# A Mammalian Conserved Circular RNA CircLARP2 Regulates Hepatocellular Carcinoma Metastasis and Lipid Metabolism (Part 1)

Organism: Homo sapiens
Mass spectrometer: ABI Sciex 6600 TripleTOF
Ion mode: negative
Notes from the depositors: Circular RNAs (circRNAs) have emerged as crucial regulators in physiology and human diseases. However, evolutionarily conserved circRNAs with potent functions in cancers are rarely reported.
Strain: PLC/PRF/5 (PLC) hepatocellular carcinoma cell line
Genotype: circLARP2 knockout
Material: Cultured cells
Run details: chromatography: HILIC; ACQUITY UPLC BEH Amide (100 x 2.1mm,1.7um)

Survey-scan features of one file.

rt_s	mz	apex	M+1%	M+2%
199	284.1024	1.4e3	-	-
199	784.5154	1.2e3	28	-
199	713.4782	5.2e3	45	34
199	412.2825	2.5e3	-	-
199	172.0636	2.2e3	-	-
199	591.3539	1.7e3	-	-
199	845.5175	1.6e3	55	-
200	758.4979	1.5e3	-	-
200	919.5074	1.2e3	-	-
201	847.5397	4.0e3	53	23
201	864.5570	2.4e3	-	-
201	374.1735	2.0e3	-	-
201	831.5040	1.8e3	76	-
201	172.0615	1.8e3	-	-
201	312.0861	1.3e3	-	-
201	333.0756	1.5e3	-	-
201	372.1952	1.4e3	-	-
202	786.5291	2.4e3	46	26
202	732.4851	2.3e3	45	-
202	761.5198	1.6e3	-	-
202	312.0907	1.6e3	-	-
203	206.0818	9.0e3	12	-
203	146.8660	4.9e3	-	-
203	144.8692	4.6e3	-	-
203	807.5057	4.2e3	49	18
203	164.0706	1.6e3	-	-
204	229.0292	3.6e3	15	12
204	195.0408	1.8e3	-	-
204	158.1184	1.7e3	-	-
204	805.4901	1.5e3	71	-
204	760.5167	3.6e3	-	-
204	187.0181	1.6e3	-	-
204	228.1048	1.2e3	-	-
206	183.0225	3.3e3	-	-
206	126.0015	1.6e3	-	-
207	350.1186	5.2e3	25	9
207	272.1399	3.1e3	-	-
207	132.8841	2.3e3	-	-
207	148.8620	1.7e3	-	-
207	372.0508	1.2e3	-	-
208	354.9855	2.0e3	-	-
208	356.9833	1.2e3	-	-
209	231.0781	2.6e3	-	-
209	197.0948	1.7e3	-	-
209	328.4880	1.2e3	-	-
209	197.0916	2.3e3	-	-
209	358.1774	2.3e3	-	-
209	483.3170	2.0e3	-	-
209	469.2975	1.3e3	-	-
210	283.0679	8.9e3	-	-
210	375.1268	7.5e3	22	6
210	174.0463	4.5e3	-	-
210	176.0419	2.6e3	-	-
210	255.0879	1.9e3	-	-
210	74.0249	1.7e3	-	-
211	375.1313	8.8e3	19	5
211	192.0673	4.6e3	-	-
211	172.0960	4.1e3	-	-
211	183.0404	3.6e3	-	-
211	139.0498	3.1e3	-	-
211	298.0703	1.5e3	-	-
211	195.0398	1.7e3	-	-
212	304.1020	2.0e3	24	-
212	284.0719	1.6e3	-	-
212	188.0935	1.4e3	-	-
213	360.1584	2.9e3	23	-
213	295.0759	2.4e3	-	-
213	312.0958	2.8e3	27	-
213	495.2310	1.2e3	-	-
214	312.0920	3.6e3	-	-
214	148.8644	2.1e3	-	-
214	261.0915	1.2e3	-	-
215	183.0760	4.3e3	18	-
215	353.1161	1.2e3	-	-
215	217.0644	6.0e3	-	-
215	407.0237	1.3e3	-	-
216	370.0478	1.4e3	-	-
216	543.1391	3.3e3	34	-
216	266.2405	3.0e3	-	-
216	193.9748	1.2e3	-	-
216	542.1480	1.1e3	-	-
216	449.0209	1.1e3	-	-
217	305.0465	7.3e3	18	-
217	135.0300	7.3e3	9	-
217	371.0469	5.7e3	24	-
217	293.0704	4.3e3	-	-
217	514.2851	2.9e3	-	-
217	350.1164	2.9e3	-	-
217	432.2411	2.3e3	40	-
217	130.0869	1.8e3	-	-
217	391.1239	1.8e3	-	-
217	227.1054	1.7e3	-	-
217	172.0627	1.6e3	-	-
218	344.1115	8.1e3	-	-
218	560.2776	5.0e3	-	-
218	391.1120	2.3e3	25	34
218	352.1291	1.4e3	-	-
218	272.1433	1.3e3	-	-
218	415.0577	1.2e3	-	-
218	136.8885	1.6e3	-	-
218	335.1124	1.1e3	-	-
219	407.9979	1.1e3	-	-
219	243.1715	2.9e3	-	-
220	424.1514	3.8e3	-	-
221	390.1699	1.8e3	-	-
221	456.1270	2.9e3	-	-
221	561.1411	2.5e3	35	-
221	329.1691	2.1e3	-	-
221	697.3594	1.7e3	29	-
221	490.4877	1.2e3	-	-
221	464.9904	1.1e3	-	-
221	647.1664	1.0e3	-	-
222	405.0631	7.2e3	21	-
222	359.0771	5.6e3	22	-
222	447.0748	3.7e3	23	-
222	1143.6553	2.1e3	59	-
222	348.1905	1.9e3	-	-
222	134.0362	1.7e3	-	-
222	154.0608	1.3e3	-	-
222	475.0671	1.2e3	-	-
223	135.0436	7.5e3	12	-
223	262.0955	3.0e3	-	-
223	195.9754	2.7e3	-	-
223	356.9876	2.1e3	-	-
223	285.0211	1.7e3	-	-
223	330.4799	1.2e3	-	-
223	597.3058	1.2e3	-	-
223	423.0289	1.2e3	-	-
223	560.1417	1.1e3	-	-
223	436.4855	1.1e3	-	-
224	409.9896	1.9e3	-	-
224	382.4859	1.6e3	-	-
224	249.0889	1.5e3	-	-
224	407.9896	1.3e3	-	-
224	461.9954	1.1e3	-	-
224	130.8888	8.2e3	-	-
224	328.2245	3.6e3	23	-
224	296.1002	2.6e3	22	-
224	542.3177	2.2e3	-	-
225	248.9786	1.2e3	-	-
225	302.0644	1.1e3	-	-
226	266.0899	2.3e3	-	-
226	449.2022	1.5e3	-	-
227	128.8913	6.8e3	-	-
227	419.2298	6.3e3	-	-
227	132.8859	3.7e3	14	-
227	293.1489	2.8e3	-	-
227	197.8083	2.3e3	-	-
227	148.8622	2.2e3	-	-
227	409.9832	2.2e3	44	-
227	195.8109	2.0e3	-	-
227	140.9757	1.9e3	-	-
227	357.9844	1.2e3	-	-
227	463.9868	1.1e3	-	-
227	131.8891	1.1e3	-	-
227	153.0658	5.9e3	-	-
227	354.9862	2.1e3	-	-
227	142.0513	2.1e3	-	-
227	631.3150	2.0e3	-	-
227	329.4802	1.8e3	-	-
227	148.0425	1.6e3	-	-
227	489.4910	1.1e3	-	-
227	527.2521	1.0e3	-	-
228	275.1018	4.6e3	-	-
228	296.1631	2.8e3	17	-
228	193.9786	2.0e3	-	-
228	142.9711	2.0e3	-	-
228	301.9815	1.9e3	-	-
228	303.9799	1.6e3	-	-
228	442.1293	1.4e3	-	-
228	263.0998	1.2e3	-	-
229	462.9930	2.3e3	-	-
229	197.9722	1.6e3	-	-
229	346.1370	1.0e3	-	-
230	229.1538	3.3e3	-	-
230	82.9534	2.3e3	-	-
230	314.2075	1.8e3	-	-
230	225.0689	1.6e3	-	-
230	152.0024	1.5e3	-	-
230	334.1781	1.4e3	-	-
230	146.8659	6.2e3	-	-
230	144.8693	6.2e3	-	-
230	259.1293	5.7e3	-	-
230	300.0427	5.2e3	-	-
230	265.1187	5.0e3	-	-
230	177.0341	4.3e3	-	-
230	385.2445	3.5e3	20	-
230	300.1958	3.0e3	-	-
230	350.1094	2.8e3	-	-
230	215.1413	2.4e3	-	-
230	119.0508	2.0e3	-	-
230	167.0466	2.0e3	-	-
230	358.0919	2.0e3	-	-
230	340.2232	1.7e3	-	-
230	345.0606	1.7e3	-	-
230	344.1792	1.5e3	-	-
230	162.0221	1.4e3	-	-
230	597.3116	1.4e3	-	-
230	245.0585	1.3e3	-	-
230	429.2417	1.3e3	-	-
230	311.1087	1.3e3	-	-
230	808.4508	1.2e3	65	-
230	107.0489	1.2e3	-	-
231	522.2824	7.2e3	35	-
231	201.0568	6.7e3	-	-
231	163.0391	6.1e3	-	-
231	123.0556	5.1e3	-	-
231	229.1199	5.1e3	-	-
231	124.9907	4.1e3	-	-
231	330.2002	3.3e3	-	-
231	100.0025	2.4e3	-	-
231	348.1589	1.8e3	-	-
231	78.9586	1.7e3	-	-
231	277.0876	1.4e3	-	-
231	364.1867	1.2e3	-	-
231	158.0812	1.2e3	-	-
231	79.9575	1.1e3	-	-
231	129.8913	1.0e3	-	-
232	108.9041	4.9e3	-	-
232	568.2656	4.8e3	35	-
232	623.3203	4.4e3	28	-
232	110.8988	3.1e3	-	-
232	248.0838	2.9e3	-	-
232	258.7611	2.9e3	-	-
232	233.0765	2.7e3	-	-
232	99.9272	1.9e3	-	-
232	834.4773	1.9e3	-	-
232	154.0631	1.5e3	-	-
232	271.0525	1.4e3	-	-
232	262.0973	1.3e3	-	-
232	571.2935	1.0e3	-	-
232	136.8918	7.7e3	-	-
232	74.0249	7.0e3	-	-
232	115.0189	6.1e3	-	-
232	162.8380	5.9e3	-	-
232	621.2998	5.3e3	42	-
232	218.0999	4.4e3	-	-
232	160.8399	4.2e3	-	-
232	135.8942	2.8e3	-	-
232	164.8359	2.1e3	-	-
232	706.3527	1.8e3	-	-
232	820.4707	1.7e3	-	-
232	128.0345	1.6e3	-	-
232	109.0402	1.5e3	-	-
233	61.9882	7.3e3	-	-
233	132.0109	1.6e3	-	-
234	111.0203	2.7e3	-	-
234	87.0092	6.2e3	-	-
234	71.0136	5.5e3	-	-
234	318.0242	2.8e3	-	-
234	288.0518	2.5e3	-	-
234	301.0428	1.6e3	-	-
235	599.3194	3.0e3	21	-
235	525.3013	1.4e3	-	-
235	88.7534	6.7e3	-	-
235	548.9067	2.2e3	-	-
235	216.3370	1.7e3	-	-
235	494.8587	1.6e3	-	-
235	750.8295	1.5e3	-	-
235	600.3345	1.2e3	-	-
236	600.9778	5.2e3	-	-
236	546.9196	4.3e3	-	-
236	728.9565	2.8e3	-	-
236	290.9457	2.2e3	-	-
236	457.0144	1.7e3	-	-
236	802.8956	1.6e3	-	-
236	366.8770	1.5e3	-	-
236	748.8370	1.4e3	-	-
237	164.9531	4.9e3	-	-
237	597.3087	2.3e3	-	-
237	157.1197	1.6e3	-	-
237	346.0057	1.3e3	-	-
237	231.0262	2.2e3	-	-
237	540.9486	2.0e3	-	-
237	638.9345	1.6e3	-	-
237	247.0114	1.4e3	-	-
237	144.1011	1.3e3	-	-
238	412.9649	5.7e3	-	-
238	151.0606	5.7e3	-	-
238	172.9838	4.5e3	-	-
238	314.9905	2.8e3	-	-
238	144.1062	1.1e3	-	-
238	486.8974	1.1e3	-	-
239	142.9737	6.2e3	-	-
239	510.9395	3.9e3	-	-
239	171.0261	2.2e3	-	-
239	368.9409	2.0e3	-	-
239	608.9151	2.0e3	-	-
239	340.9259	1.0e3	-	-
239	621.3038	4.5e3	39	-
239	338.9308	4.0e3	-	-
239	623.3211	2.6e3	38	-
239	233.0622	2.4e3	-	-
239	436.9051	2.1e3	-	-
239	240.9478	2.1e3	-	-
239	652.8448	1.3e3	-	-
239	304.8552	1.3e3	-	-
239	420.9106	1.3e3	-	-
239	512.9386	1.2e3	-	-
239	654.8410	1.2e3	-	-
239	199.0705	1.2e3	-	-
239	554.8664	1.1e3	-	-
240	632.8625	1.2e3	-	-
240	458.8839	1.0e3	-	-
241	619.2882	6.1e3	38	-
241	103.0400	1.4e3	-	-
241	230.9228	3.6e3	-	-
241	201.0210	2.6e3	-	-
241	706.8963	2.1e3	-	-
241	171.1403	1.3e3	-	-
241	804.8682	1.2e3	-	-
241	716.8215	1.2e3	-	-
241	348.0518	1.2e3	-	-
241	679.8851	1.2e3	-	-
242	676.8851	9.1e3	-	-
242	578.9105	8.8e3	20	-
242	132.9453	8.5e3	-	-
242	220.0639	6.5e3	-	-
242	141.0174	5.7e3	-	-
242	774.8638	5.3e3	25	55
242	428.8757	5.1e3	-	-
242	238.9955	2.6e3	-	-
243	329.0234	4.5e3	-	-
243	336.9696	4.4e3	-	-
243	185.0579	4.2e3	-	-
243	223.0135	3.8e3	-	-
243	818.7912	3.5e3	34	-
243	434.9472	2.4e3	-	-
243	366.9802	1.4e3	-	-
243	814.8057	1.4e3	-	-
243	334.0547	1.2e3	-	-
243	231.0450	8.0e3	-	-
243	622.8340	4.7e3	-	-
243	524.8530	4.6e3	12	-
243	822.7889	1.8e3	-	-
243	320.9853	1.8e3	-	-
243	562.9333	1.6e3	-	-
243	660.9080	1.5e3	-	-
243	626.8235	1.5e3	-	-
243	972.8186	1.4e3	39	-
243	197.0577	1.4e3	-	-
243	758.8850	1.1e3	-	-
244	580.9058	4.8e3	-	-
244	678.8857	4.3e3	-	-
244	134.9422	3.8e3	-	-
244	872.8433	3.6e3	28	66
244	185.0540	3.6e3	-	-
244	481.9320	2.3e3	-	-
244	970.8170	1.9e3	-	-
244	651.8824	1.7e3	-	-
244	723.8094	1.6e3	-	-
244	1068.7992	1.4e3	29	70
244	912.7778	1.4e3	-	-
244	528.8505	1.3e3	-	-
245	820.7800	4.9e3	-	-
245	257.9680	2.4e3	-	-
245	532.9232	2.2e3	-	-
245	920.7651	2.1e3	-	-
245	848.8256	1.7e3	-	-
245	258.9615	1.5e3	-	-
245	860.7284	1.4e3	-	-
245	730.8331	1.2e3	-	-
245	428.8705	6.0e3	13	25
245	622.8264	5.9e3	-	-
245	526.8477	4.5e3	-	-
245	943.7998	3.3e3	-	-
245	1016.7422	2.4e3	32	-
245	604.8614	1.9e3	-	-
245	858.7226	1.6e3	-	-
245	945.7968	1.5e3	-	-
245	630.9046	1.2e3	-	-
245	254.1751	1.1e3	-	-
245	1056.6640	1.1e3	-	-
246	330.8979	8.3e3	8	-
246	882.7645	6.9e3	-	-
246	571.2860	5.6e3	-	-
246	884.7659	5.3e3	-	-
246	624.8318	5.0e3	38	-
246	506.8842	4.3e3	-	-
246	1080.7279	2.7e3	-	-
246	1112.7250	2.0e3	-	-
246	724.8066	1.9e3	-	-
246	572.2965	1.8e3	-	-
246	821.7942	1.5e3	-	-
246	662.7601	1.2e3	-	-
246	919.7769	1.2e3	-	-
246	634.8657	1.2e3	-	-
246	1174.7308	1.1e3	-	-
246	860.7137	1.1e3	-	-
246	1116.7076	1.0e3	-	-
247	156.5055	4.9e3	-	-
247	786.7856	4.1e3	28	-
247	916.7601	3.6e3	-	-
247	236.0802	2.1e3	-	-
247	1178.7002	2.1e3	-	-
247	886.7666	2.0e3	-	-
247	312.9274	1.1e3	-	-
247	686.8127	8.3e3	27	57
247	720.8082	5.5e3	-	-
247	524.8487	5.2e3	-	-
